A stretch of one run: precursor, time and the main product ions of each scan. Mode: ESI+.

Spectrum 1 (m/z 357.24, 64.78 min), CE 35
strong (>30%): 339.20
medium (5-30%): 321.28
weak (<5%): 339.84 333.53 329.53 325.51 315.89 311.12 308.50 279.26 252.97 245.18 213.22 163.01 151.03

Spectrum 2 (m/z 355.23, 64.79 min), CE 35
strong (>30%): 337.28
medium (5-30%): 319.26 314.00 313.29 225.00
weak (<5%): 338.22 309.44 295.21 249.05 234.91 221.11 217.17 211.28 210.22 199.00 195.34 177.27 121.19

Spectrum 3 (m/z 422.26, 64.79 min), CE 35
strong (>30%): 404.77 403.97 390.77 372.86 369.03 337.08 265.32 184.87
medium (5-30%): 369.65 341.17 312.14 306.48 247.18 182.98 121.04

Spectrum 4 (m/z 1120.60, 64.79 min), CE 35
strong (>30%): 1102.26 766.10 667.06

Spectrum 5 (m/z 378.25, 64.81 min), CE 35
strong (>30%): 360.12 343.05 291.07 216.86 207.18
medium (5-30%): 326.84 324.89 307.02 289.29 270.46 240.71 211.21 203.02 183.26 161.09 155.02 137.01 132.99

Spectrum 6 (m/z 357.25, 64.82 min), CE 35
strong (>30%): 339.23
medium (5-30%): 321.33 315.70
weak (<5%): 322.03 298.14 289.49 263.05 253.07 245.41 202.78 199.12 187.00 179.23 139.14

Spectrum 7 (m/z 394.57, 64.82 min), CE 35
strong (>30%): 377.38
medium (5-30%): 387.44 378.46 376.37 364.28 363.11 358.38 292.25 275.14 256.90 235.38 229.37 202.06 139.19
weak (<5%): 287.07 266.05 245.23 159.88

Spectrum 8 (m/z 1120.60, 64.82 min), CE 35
strong (>30%): 990.32

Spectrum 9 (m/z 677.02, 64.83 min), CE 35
strong (>30%): 658.55 588.11 335.37
medium (5-30%): 647.99 396.75

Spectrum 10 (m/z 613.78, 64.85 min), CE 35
strong (>30%): 595.48
medium (5-30%): 596.14 509.49 455.41 309.38 241.13

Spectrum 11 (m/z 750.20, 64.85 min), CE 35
strong (>30%): 747.15 740.94 689.25 467.51 397.36
medium (5-30%): 742.47 251.34

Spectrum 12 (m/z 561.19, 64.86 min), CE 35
strong (>30%): 517.54 507.57 501.04 344.09
medium (5-30%): 203.95

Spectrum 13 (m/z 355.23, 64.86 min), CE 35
strong (>30%): 337.32
medium (5-30%): 327.28 313.66 135.15
weak (<5%): 349.29 338.24 297.42 285.25 278.75 210.92 163.37 147.04 97.34

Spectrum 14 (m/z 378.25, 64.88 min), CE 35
strong (>30%): 360.66 342.20
medium (5-30%): 347.38 343.30 327.13 311.11 307.30 291.29 289.35 276.55 222.37 216.56 202.79 175.48 167.13 159.18 151.95 144.88

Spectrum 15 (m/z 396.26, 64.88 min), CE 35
strong (>30%): 379.52 378.30 329.40 215.08 132.99
medium (5-30%): 367.01 345.53 306.00 123.04

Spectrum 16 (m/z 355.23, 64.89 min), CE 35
strong (>30%): 337.35
medium (5-30%): 345.44 319.37 313.89
weak (<5%): 335.44 327.25 303.29 293.38 283.43 257.30 253.25 225.33 209.00 193.20 175.29 168.96 165.03 158.66

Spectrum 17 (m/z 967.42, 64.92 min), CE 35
strong (>30%): 798.79 320.80

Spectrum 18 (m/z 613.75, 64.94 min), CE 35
strong (>30%): 596.25 595.36 469.35 453.01 439.33 437.15 374.08 323.50 201.46
medium (5-30%): 585.11 571.87 537.99 415.48

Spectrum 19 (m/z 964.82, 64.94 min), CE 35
strong (>30%): 892.71 554.21

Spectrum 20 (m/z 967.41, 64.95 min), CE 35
strong (>30%): 949.89 907.72 886.80 775.32 640.36
medium (5-30%): 911.95

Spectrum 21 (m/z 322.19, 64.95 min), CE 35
strong (>30%): 313.88 303.88 294.13
medium (5-30%): 266.50 223.67 190.33 148.87 138.90 108.87

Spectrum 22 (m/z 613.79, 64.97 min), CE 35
strong (>30%): 552.59 533.10 451.89 427.59 415.57 197.10
medium (5-30%): 594.78 572.93 569.90 555.75 469.30 430.20 378.25 367.13 356.06 281.35 253.33 221.37

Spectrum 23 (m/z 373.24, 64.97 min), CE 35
strong (>30%): 355.14
medium (5-30%): 339.33 337.16 329.43 327.43 325.84 310.32 308.97 301.11 281.45 279.39 230.23 226.90 216.96 178.84 148.96
weak (<5%): 342.44 319.67

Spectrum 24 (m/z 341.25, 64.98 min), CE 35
strong (>30%): 323.26
medium (5-30%): 247.18
weak (<5%): 336.92 325.35 305.38 298.12 295.24 283.27 259.20 253.14 241.23 235.23 193.17 177.02 156.97 143.03 108.91

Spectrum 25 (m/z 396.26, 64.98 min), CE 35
strong (>30%): 379.46 378.38 150.99 131.28
medium (5-30%): 377.72 368.30 305.15 149.08

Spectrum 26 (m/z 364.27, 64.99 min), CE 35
strong (>30%): 346.30 311.52 139.20
medium (5-30%): 355.75 347.11 329.34 315.17 313.23 307.25 304.10 295.23 290.19 270.89 180.92 164.87 129.15 120.97 115.00

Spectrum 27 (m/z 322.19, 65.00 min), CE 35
strong (>30%): 304.17 303.19 286.39 281.67 280.81 251.25 225.63 191.55 167.98 150.94 98.90
medium (5-30%): 305.11 284.13 277.44 171.09 162.26 149.28 109.85

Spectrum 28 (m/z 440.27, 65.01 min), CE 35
strong (>30%): 440.00 423.32 422.08 399.21 379.92 373.85 166.88 158.95
medium (5-30%): 408.31 387.05 347.51 326.19 325.24 268.47 255.17 254.47 235.47 181.21

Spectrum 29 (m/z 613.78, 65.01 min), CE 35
strong (>30%): 603.75 598.26 596.36 594.95 591.92 567.09 541.63 512.98 511.17 509.86 498.89 497.52 473.19 470.13 347.32 327.37 311.08 232.99

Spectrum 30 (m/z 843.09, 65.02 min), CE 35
strong (>30%): 796.76 727.54 367.35
medium (5-30%): 561.89 308.36

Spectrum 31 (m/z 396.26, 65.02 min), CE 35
strong (>30%): 378.34
medium (5-30%): 379.60 360.70 351.77 350.85 341.53 329.34 325.39 290.16 286.90 285.87 271.16 256.11 255.12 242.21 211.08 201.30
weak (<5%): 331.41

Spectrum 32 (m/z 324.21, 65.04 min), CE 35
strong (>30%): 268.14
weak (<5%): 306.22 212.06

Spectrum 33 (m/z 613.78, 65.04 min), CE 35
strong (>30%): 613.73 595.64 574.31 537.42 533.14 527.11 476.23 404.34 383.14
medium (5-30%): 324.85

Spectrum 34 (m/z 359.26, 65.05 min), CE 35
strong (>30%): 341.22
medium (5-30%): 323.34 263.29 251.21
weak (<5%): 342.29 339.45 331.26 317.79 314.07 313.10 310.24 296.23 293.27 273.22 265.20 253.20 247.09 225.17

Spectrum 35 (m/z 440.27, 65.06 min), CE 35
strong (>30%): 422.02 405.35 399.61 394.44 387.35 386.46 382.58 353.23 285.93 231.24 211.42 178.03 131.17
medium (5-30%): 380.29 346.23 325.31 298.07 139.11

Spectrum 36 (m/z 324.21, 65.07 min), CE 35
strong (>30%): 268.15
weak (<5%): 212.04

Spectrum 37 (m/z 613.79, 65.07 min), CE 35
strong (>30%): 604.60 577.96 473.14 448.24 359.35
medium (5-30%): 578.97 567.92 563.66 558.71 521.18 433.27 397.19 367.77 228.45

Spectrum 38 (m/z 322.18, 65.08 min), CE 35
strong (>30%): 304.78 303.62 281.10 271.12 93.02
medium (5-30%): 294.32 286.37 266.31 111.07

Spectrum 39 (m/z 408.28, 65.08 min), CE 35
strong (>30%): 391.31 390.59 365.28 323.49 241.68
medium (5-30%): 372.89 363.05 359.21 358.01 352.05 349.30 337.23 289.88 241.04 232.08 224.94 179.03 174.87

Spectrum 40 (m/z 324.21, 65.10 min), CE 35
strong (>30%): 268.14
weak (<5%): 212.13

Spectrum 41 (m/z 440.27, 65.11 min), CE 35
strong (>30%): 422.79 421.98 408.83 365.95 352.28 284.18
medium (5-30%): 399.16 371.01 336.51 332.12 295.50 263.08 193.09 192.21 185.17

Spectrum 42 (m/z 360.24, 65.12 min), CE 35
strong (>30%): 343.16 342.54 341.88 325.13 311.04 307.41 289.34 271.24 251.28 237.12
medium (5-30%): 344.10 329.06 262.19 252.61 233.22 231.10 205.05 172.90

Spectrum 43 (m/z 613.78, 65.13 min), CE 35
strong (>30%): 604.18 596.22 595.28 578.24 566.28 555.58 553.81 512.09 498.17 486.91 454.36 451.31 413.41 369.31 339.24 333.44 197.21
medium (5-30%): 438.89

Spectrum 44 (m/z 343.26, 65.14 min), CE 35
strong (>30%): 325.26
medium (5-30%): 307.27 301.31 241.25
weak (<5%): 326.26 312.34 310.99 308.08 294.39 281.05 272.67 247.48 215.14 169.16 166.20 165.07 155.32

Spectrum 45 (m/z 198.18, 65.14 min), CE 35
strong (>30%): 180.05 156.43 127.97 124.99 121.01 114.12 107.03 96.96 82.93
medium (5-30%): 163.09 135.10 123.84 111.14 93.01 80.99 71.99 71.04 68.89

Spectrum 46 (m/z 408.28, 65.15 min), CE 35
strong (>30%): 391.36 390.28 379.84 233.42
medium (5-30%): 380.47 373.08 364.88 359.32 341.34 332.40 323.44 315.32 306.10 263.08 215.14 207.33 157.05 116.96

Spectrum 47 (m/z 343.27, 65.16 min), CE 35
strong (>30%): 325.34
medium (5-30%): 307.52
weak (<5%): 308.51 301.93 285.02 283.82 242.78 197.33 193.38 191.19 185.32 155.10 153.06 135.07

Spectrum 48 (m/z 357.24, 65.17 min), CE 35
strong (>30%): 339.35
medium (5-30%): 321.37
weak (<5%): 316.17 308.08 303.67 290.26 265.23 245.36

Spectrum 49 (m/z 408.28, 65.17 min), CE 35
strong (>30%): 391.29 390.36
medium (5-30%): 393.49 372.15 363.01 337.30 323.47 314.98 305.43 279.12 261.30 251.15 221.23 212.92 209.91 197.14 190.21 187.17

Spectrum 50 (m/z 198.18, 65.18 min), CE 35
strong (>30%): 180.08 121.00 107.02 96.98 95.02 82.87 80.88 68.81
medium (5-30%): 163.12 156.15 138.98 135.09 128.17 125.05 114.08 111.10 100.02 78.85

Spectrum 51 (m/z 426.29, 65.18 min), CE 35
strong (>30%): 409.53 390.03 384.76 383.54 382.19 381.33 377.36 368.32 363.64 313.03 281.06 257.07 234.08 185.22
medium (5-30%): 352.11 164.91

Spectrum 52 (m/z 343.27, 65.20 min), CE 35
strong (>30%): 325.17
medium (5-30%): 307.27
weak (<5%): 301.57 255.14 245.09 215.67 130.71

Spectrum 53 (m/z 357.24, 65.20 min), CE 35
strong (>30%): 339.29
medium (5-30%): 321.36 297.38
weak (<5%): 315.90 308.25 303.25 284.24 271.15 247.06 245.19 241.28 239.04 235.23 225.06

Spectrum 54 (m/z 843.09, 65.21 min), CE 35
strong (>30%): 805.68 694.16

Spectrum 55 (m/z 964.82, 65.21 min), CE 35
strong (>30%): 955.82 951.04 888.31 867.15 706.91
medium (5-30%): 740.31

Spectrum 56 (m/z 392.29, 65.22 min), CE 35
strong (>30%): 374.23 280.03 241.36 166.92 150.03 149.04
medium (5-30%): 343.24 306.25 298.26 292.14 283.10 281.16 279.04 259.84 232.03 227.91 152.84 120.98

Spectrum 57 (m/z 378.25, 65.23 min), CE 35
strong (>30%): 360.54 359.66 342.81
medium (5-30%): 364.22 361.28 347.18 332.05 291.10 284.27 211.18 189.16 169.18 165.12 157.05 151.06 136.90 132.83 124.80

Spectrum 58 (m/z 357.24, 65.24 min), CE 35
strong (>30%): 339.30
medium (5-30%): 321.26
weak (<5%): 348.39 311.18 303.35 297.14 263.21 245.11 113.00

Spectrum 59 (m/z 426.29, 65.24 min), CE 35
strong (>30%): 409.40 408.44
medium (5-30%): 417.36 402.57 379.31 372.66 339.30 336.32 315.08 309.49 299.18 292.12 267.28 250.97 249.05 180.92 177.19 167.09

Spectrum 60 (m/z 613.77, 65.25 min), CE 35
strong (>30%): 604.64 596.22 595.17 586.31 568.13 539.50 507.75 458.85 416.30 326.17
medium (5-30%): 591.51 581.46 564.60 481.19 458.16 408.93 367.16 312.89

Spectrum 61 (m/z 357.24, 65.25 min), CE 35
strong (>30%): 341.27
medium (5-30%): 323.44 284.97 251.33
weak (<5%): 346.91 342.24 339.19 327.96 310.38 265.36 262.62 247.35 215.20 213.43 165.26 159.15 147.07

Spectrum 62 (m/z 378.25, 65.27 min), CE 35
strong (>30%): 361.06 360.33 342.93 338.50
medium (5-30%): 332.84 319.11 295.19 289.22 280.01 237.29 235.34 221.00 197.92 187.08 165.07 154.74 135.23 119.15

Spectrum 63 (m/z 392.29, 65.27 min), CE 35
strong (>30%): 375.10 374.27 279.99 278.96 166.99 149.08
medium (5-30%): 356.95 355.98 343.09 338.13 330.21 326.11 261.71 260.89 159.29 150.02 147.09 120.64

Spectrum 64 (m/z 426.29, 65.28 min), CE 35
strong (>30%): 408.17 385.15 263.55 253.27
medium (5-30%): 385.93 354.14 335.14 324.26 303.07 191.33 169.07 163.13

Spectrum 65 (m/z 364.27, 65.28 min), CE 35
strong (>30%): 346.69
medium (5-30%): 336.52 334.19 329.16 328.34 320.50 319.22 315.08 275.41 184.95 152.26 139.04 133.12 113.06
weak (<5%): 347.41 203.34 143.30 126.94

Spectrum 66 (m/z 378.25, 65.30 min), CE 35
strong (>30%): 361.25 360.29 342.63
medium (5-30%): 337.10 313.18 311.61 288.93 234.97 225.14 213.04 177.17 156.16 153.11 147.12 144.98 131.05 127.10 120.91

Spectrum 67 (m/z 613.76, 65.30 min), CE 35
strong (>30%): 428.05 360.39 296.97

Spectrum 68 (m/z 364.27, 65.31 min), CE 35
strong (>30%): 346.23
medium (5-30%): 346.98 328.70 327.89 323.06 320.31 317.72 315.13 251.35 246.98 205.07 193.29 188.85 149.05 143.06 127.02 107.24
weak (<5%): 333.54

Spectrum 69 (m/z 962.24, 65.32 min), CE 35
strong (>30%): 944.44 918.65

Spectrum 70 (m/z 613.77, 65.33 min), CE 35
strong (>30%): 477.16

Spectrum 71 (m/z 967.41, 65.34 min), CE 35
strong (>30%): 948.92 874.99 834.50

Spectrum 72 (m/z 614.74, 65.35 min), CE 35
strong (>30%): 597.12 596.28
medium (5-30%): 475.62 463.04 458.86 421.93 375.39 283.44

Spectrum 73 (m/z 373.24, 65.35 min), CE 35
strong (>30%): 355.18
medium (5-30%): 372.90 364.27 355.94 342.23 337.34 324.25 297.33 285.26 282.30 280.90 279.26 270.91 269.42 265.76 245.73 242.85 199.06

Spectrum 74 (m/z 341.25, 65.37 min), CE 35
strong (>30%): 323.37
medium (5-30%): 305.53 207.13 135.39 105.17
weak (<5%): 324.22 295.00 280.38 239.13 223.05 159.16 121.03 108.84

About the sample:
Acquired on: LTQ-FT (Thermo Fisher Scientific)
Sample: blank injection
Data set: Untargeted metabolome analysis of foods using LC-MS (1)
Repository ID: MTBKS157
